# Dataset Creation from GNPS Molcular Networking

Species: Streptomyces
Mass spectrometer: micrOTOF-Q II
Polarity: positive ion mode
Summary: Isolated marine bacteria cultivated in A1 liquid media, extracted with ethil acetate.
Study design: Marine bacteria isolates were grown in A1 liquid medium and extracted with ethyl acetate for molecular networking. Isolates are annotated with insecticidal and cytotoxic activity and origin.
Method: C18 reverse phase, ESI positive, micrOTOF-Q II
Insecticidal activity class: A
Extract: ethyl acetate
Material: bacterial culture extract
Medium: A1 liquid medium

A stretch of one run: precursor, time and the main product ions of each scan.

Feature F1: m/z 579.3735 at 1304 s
peak_list = {
    105.027: 9,
    112.082: 9,
    133.089: 12,
    136.034: 8,
    265.082: 11,
    284.085: 8,
    285.082: 12,
    297.096: 9,
    301.187: 100,
    302.189: 13,
    313.272: 14,
    321.152: 14,
    339.261: 10,
    342.209: 24,
    360.236: 8,
    364.182: 13,
    438.802: 8,
    577.340: 24
}

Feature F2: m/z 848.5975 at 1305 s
peak_list = {
    143.103: 45,
    299.248: 57,
    300.266: 76,
    306.122: 43,
    323.157: 92,
    327.101: 64,
    348.098: 52,
    375.164: 42,
    437.262: 88,
    484.160: 42,
    531.252: 46,
    554.226: 48,
    563.371: 44,
    623.324: 69,
    625.332: 43,
    831.415: 57,
    832.559: 44,
    848.589: 100
}

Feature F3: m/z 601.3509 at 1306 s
peak_list = {
    262.111: 15,
    277.933: 14,
    289.164: 21,
    301.185: 28,
    316.121: 27,
    317.142: 14,
    323.164: 100,
    324.153: 48,
    361.230: 14,
    364.187: 14,
    367.176: 17,
    391.108: 15,
    468.313: 17,
    549.356: 19,
    564.159: 15,
    586.260: 19,
    586.407: 15,
    599.235: 22
}

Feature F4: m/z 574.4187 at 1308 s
peak_list = {
    99.019: 29,
    122.099: 24,
    170.076: 25,
    296.216: 100,
    297.230: 38,
    316.145: 26,
    325.094: 25,
    327.245: 26,
    335.131: 25,
    374.101: 25,
    410.218: 28,
    414.173: 27,
    432.242: 26,
    463.082: 26,
    477.156: 27,
    501.426: 25,
    503.281: 29,
    553.417: 26
}

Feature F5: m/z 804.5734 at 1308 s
peak_list = {
    105.068: 20,
    297.195: 14,
    301.178: 51,
    307.254: 14,
    342.204: 15,
    353.240: 27,
    385.327: 15,
    391.272: 17,
    454.282: 19,
    493.332: 21,
    511.346: 93,
    512.315: 24,
    512.416: 18,
    528.361: 25,
    529.370: 18,
    537.477: 17,
    755.401: 15,
    804.570: 100
}

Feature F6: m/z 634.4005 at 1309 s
peak_list = {
    121.049: 26,
    319.213: 36,
    321.142: 26,
    336.149: 24,
    337.139: 35,
    337.254: 26,
    339.137: 68,
    355.187: 29,
    377.316: 27,
    395.326: 100,
    396.339: 77,
    397.341: 30,
    423.315: 48,
    441.333: 38,
    442.331: 28,
    502.242: 23,
    578.386: 26,
    632.263: 27
}

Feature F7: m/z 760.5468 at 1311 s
peak_list = {
    105.059: 3,
    121.126: 3,
    351.101: 7,
    355.231: 6,
    360.292: 3,
    365.311: 4,
    385.172: 3,
    447.318: 3,
    466.243: 3,
    483.260: 5,
    529.323: 5,
    532.189: 3,
    549.195: 4,
    613.465: 4,
    727.565: 3,
    743.525: 5,
    758.534: 4,
    760.548: 100
}

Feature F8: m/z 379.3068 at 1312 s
peak_list = {
    98.096: 29,
    107.085: 62,
    119.087: 27,
    265.127: 42,
    291.238: 34,
    300.326: 26,
    301.190: 25,
    302.228: 26,
    320.238: 26,
    323.231: 43,
    343.270: 36,
    349.211: 26,
    359.203: 30,
    359.311: 24,
    362.281: 100,
    363.286: 28,
    364.121: 49,
    365.256: 34
}

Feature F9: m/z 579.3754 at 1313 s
peak_list = {
    106.952: 5,
    273.074: 5,
    278.206: 4,
    279.109: 9,
    297.211: 5,
    301.179: 100,
    302.171: 17,
    303.180: 7,
    319.185: 5,
    342.208: 18,
    371.234: 6,
    390.272: 6,
    398.208: 5,
    441.259: 5,
    487.284: 5,
    547.314: 7,
    559.309: 5,
    577.378: 5
}

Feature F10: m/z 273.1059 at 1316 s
peak_list = {
    105.038: 10,
    113.037: 10,
    114.054: 9,
    117.069: 9,
    127.073: 7,
    140.045: 100,
    141.050: 11,
    143.074: 7,
    145.969: 8,
    159.056: 11,
    161.963: 16,
    174.108: 8,
    177.118: 11,
    208.132: 4,
    234.055: 9,
    256.182: 13,
    264.091: 6,
    271.326: 3
}

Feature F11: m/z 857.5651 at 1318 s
peak_list = {
    267.076: 4,
    301.178: 100,
    302.182: 28,
    303.166: 8,
    323.166: 5,
    342.213: 22,
    389.981: 4,
    503.283: 5,
    507.200: 5,
    509.202: 5,
    544.163: 5,
    565.372: 8,
    579.371: 6,
    580.359: 8,
    581.324: 5,
    616.184: 5,
    702.140: 5,
    843.457: 4
}

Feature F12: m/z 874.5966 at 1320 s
peak_list = {
    301.180: 100,
    302.182: 44,
    303.183: 32,
    304.181: 9,
    305.238: 2,
    319.191: 6,
    323.155: 24,
    342.205: 24,
    343.206: 10,
    344.203: 6,
    364.189: 4,
    366.795: 2,
    369.195: 2,
    579.375: 22,
    580.204: 2,
    580.376: 17,
    581.365: 14,
    601.334: 5
}

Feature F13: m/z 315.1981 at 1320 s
peak_list = {
    95.079: 37,
    107.098: 33,
    108.089: 27,
    109.051: 58,
    109.114: 30,
    117.071: 100,
    123.073: 36,
    127.112: 27,
    129.095: 33,
    136.965: 35,
    145.056: 45,
    149.074: 34,
    256.169: 28,
    269.185: 72,
    282.096: 33,
    295.211: 33,
    296.246: 42,
    300.128: 41
}

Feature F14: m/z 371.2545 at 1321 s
peak_list = {
    104.054: 10,
    112.044: 8,
    119.104: 12,
    121.063: 8,
    132.050: 15,
    269.123: 8,
    283.263: 10,
    295.232: 11,
    305.204: 9,
    312.265: 8,
    317.273: 9,
    324.330: 11,
    335.236: 9,
    337.270: 16,
    353.259: 8,
    369.165: 14,
    369.383: 19,
    371.257: 100
}

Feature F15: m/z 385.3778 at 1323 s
peak_list = {
    91.046: 2,
    95.087: 3,
    97.098: 2,
    194.785: 2,
    271.173: 2,
    285.257: 2,
    301.212: 4,
    324.164: 5,
    324.325: 100,
    325.325: 22,
    326.324: 7,
    333.241: 2,
    348.261: 2,
    349.290: 2,
    351.239: 4,
    366.327: 2,
    368.210: 4,
    369.270: 3
}

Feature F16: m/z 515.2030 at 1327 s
peak_list = {
    98.082: 11,
    111.113: 12,
    133.089: 12,
    261.237: 16,
    277.202: 18,
    287.068: 51,
    307.263: 13,
    308.087: 12,
    327.189: 21,
    352.168: 47,
    382.332: 12,
    409.349: 11,
    434.283: 12,
    457.229: 17,
    481.339: 17,
    496.290: 12,
    513.423: 100,
    515.210: 55
}

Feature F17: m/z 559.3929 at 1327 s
peak_list = {
    98.094: 6,
    119.086: 3,
    130.047: 2,
    294.099: 2,
    332.135: 2,
    367.385: 2,
    369.236: 2,
    371.220: 2,
    396.322: 3,
    397.324: 2,
    431.236: 2,
    442.334: 12,
    443.328: 3,
    444.357: 2,
    487.313: 3,
    517.362: 2,
    557.359: 3,
    559.386: 100
}

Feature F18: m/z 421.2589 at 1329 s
peak_list = {
    106.073: 37,
    107.059: 38,
    109.122: 35,
    114.087: 34,
    119.068: 35,
    121.024: 100,
    127.110: 52,
    131.080: 32,
    132.038: 32,
    265.197: 32,
    303.094: 56,
    303.176: 31,
    312.317: 32,
    339.237: 57,
    357.247: 53,
    369.241: 48,
    371.255: 42,
    419.298: 55
}

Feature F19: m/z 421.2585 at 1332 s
peak_list = {
    102.071: 34,
    107.088: 58,
    109.100: 100,
    111.134: 93,
    127.105: 54,
    130.158: 38,
    139.031: 31,
    293.218: 29,
    303.212: 29,
    344.257: 49,
    345.236: 31,
    374.192: 34,
    376.184: 32,
    385.136: 31,
    386.209: 34,
    391.814: 37,
    405.278: 43,
    419.231: 44
}

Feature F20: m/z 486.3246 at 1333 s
peak_list = {
    105.072: 7,
    129.062: 8,
    353.246: 32,
    354.248: 7,
    355.259: 100,
    356.264: 17,
    367.260: 49,
    368.255: 9,
    371.262: 36,
    373.274: 43,
    374.283: 9,
    385.274: 33,
    400.925: 6,
    415.264: 27,
    416.270: 7,
    433.284: 14,
    434.269: 14,
    435.276: 8
}

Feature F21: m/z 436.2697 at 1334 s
peak_list = {
    105.058: 5,
    109.100: 98,
    110.102: 11,
    111.095: 5,
    127.111: 100,
    128.112: 11,
    150.048: 6,
    278.141: 6,
    279.144: 8,
    325.241: 4,
    355.267: 10,
    369.237: 7,
    373.276: 7,
    385.263: 7,
    392.199: 5,
    399.273: 5,
    401.256: 9,
    403.288: 5
}

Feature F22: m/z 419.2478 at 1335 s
peak_list = {
    103.049: 15,
    105.064: 14,
    109.105: 33,
    111.082: 15,
    120.043: 19,
    127.023: 15,
    127.105: 26,
    184.142: 16,
    277.216: 28,
    295.228: 20,
    302.095: 100,
    309.247: 25,
    312.309: 16,
    329.241: 14,
    343.210: 15,
    364.216: 15,
    384.250: 14,
    401.298: 15
}

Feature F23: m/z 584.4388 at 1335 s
peak_list = {
    124.107: 24,
    157.122: 23,
    277.217: 27,
    278.133: 25,
    297.133: 31,
    302.176: 27,
    319.120: 23,
    355.261: 32,
    372.227: 25,
    382.342: 26,
    395.298: 26,
    431.256: 27,
    433.288: 23,
    479.693: 24,
    507.279: 42,
    550.383: 33,
    567.435: 73,
    584.437: 100
}

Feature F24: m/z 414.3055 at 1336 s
peak_list = {
    95.078: 15,
    98.083: 18,
    106.072: 17,
    115.973: 16,
    121.060: 17,
    121.119: 22,
    131.084: 47,
    291.189: 22,
    296.221: 18,
    310.311: 33,
    354.260: 18,
    369.253: 100,
    379.270: 23,
    396.291: 24,
    397.213: 16,
    397.332: 25,
    399.196: 31,
    412.299: 19
}

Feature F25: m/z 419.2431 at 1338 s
peak_list = {
    109.100: 43,
    127.108: 69,
    271.266: 31,
    295.219: 80,
    302.099: 100,
    303.106: 53,
    324.146: 33,
    344.141: 49,
    349.083: 32,
    351.226: 29,
    365.307: 55,
    367.214: 50,
    387.095: 34,
    387.219: 32,
    396.133: 31,
    402.110: 41,
    405.157: 31,
    417.303: 63
}

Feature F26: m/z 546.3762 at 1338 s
peak_list = {
    133.081: 68,
    155.093: 29,
    267.122: 33,
    270.193: 30,
    274.217: 27,
    291.139: 29,
    298.148: 27,
    321.194: 27,
    323.152: 33,
    327.199: 100,
    328.196: 29,
    333.242: 40,
    366.754: 27,
    459.285: 56,
    472.160: 27,
    520.322: 32,
    523.260: 34,
    531.318: 35
}

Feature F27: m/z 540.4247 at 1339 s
peak_list = {
    95.079: 42,
    107.082: 63,
    109.095: 45,
    118.070: 39,
    160.070: 39,
    261.094: 52,
    273.230: 38,
    291.264: 42,
    293.211: 39,
    309.206: 42,
    327.218: 80,
    350.115: 45,
    384.210: 49,
    477.348: 45,
    507.387: 42,
    523.365: 100,
    524.398: 67,
    538.296: 73
}

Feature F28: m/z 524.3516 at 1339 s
peak_list = {
    105.067: 45,
    111.110: 72,
    275.206: 66,
    284.170: 44,
    290.081: 44,
    327.200: 46,
    333.186: 72,
    346.200: 65,
    354.197: 70,
    371.216: 91,
    384.126: 43,
    385.161: 47,
    415.268: 60,
    455.305: 52,
    459.270: 57,
    473.206: 45,
    473.323: 100,
    504.255: 44
}

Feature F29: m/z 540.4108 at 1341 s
peak_list = {
    105.063: 41,
    115.075: 25,
    120.041: 34,
    157.113: 35,
    277.159: 28,
    279.095: 27,
    299.203: 39,
    309.224: 30,
    327.197: 71,
    333.201: 23,
    343.110: 24,
    351.203: 33,
    365.230: 24,
    504.342: 30,
    507.366: 28,
    524.381: 35,
    538.265: 50,
    540.409: 100
}

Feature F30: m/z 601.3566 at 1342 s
peak_list = {
    109.103: 5,
    120.053: 5,
    133.083: 6,
    273.236: 5,
    291.230: 6,
    319.287: 5,
    323.162: 100,
    324.163: 11,
    329.225: 6,
    353.245: 6,
    364.191: 20,
    365.192: 5,
    374.144: 7,
    397.282: 5,
    415.252: 5,
    432.283: 7,
    556.516: 5,
    566.335: 6
}
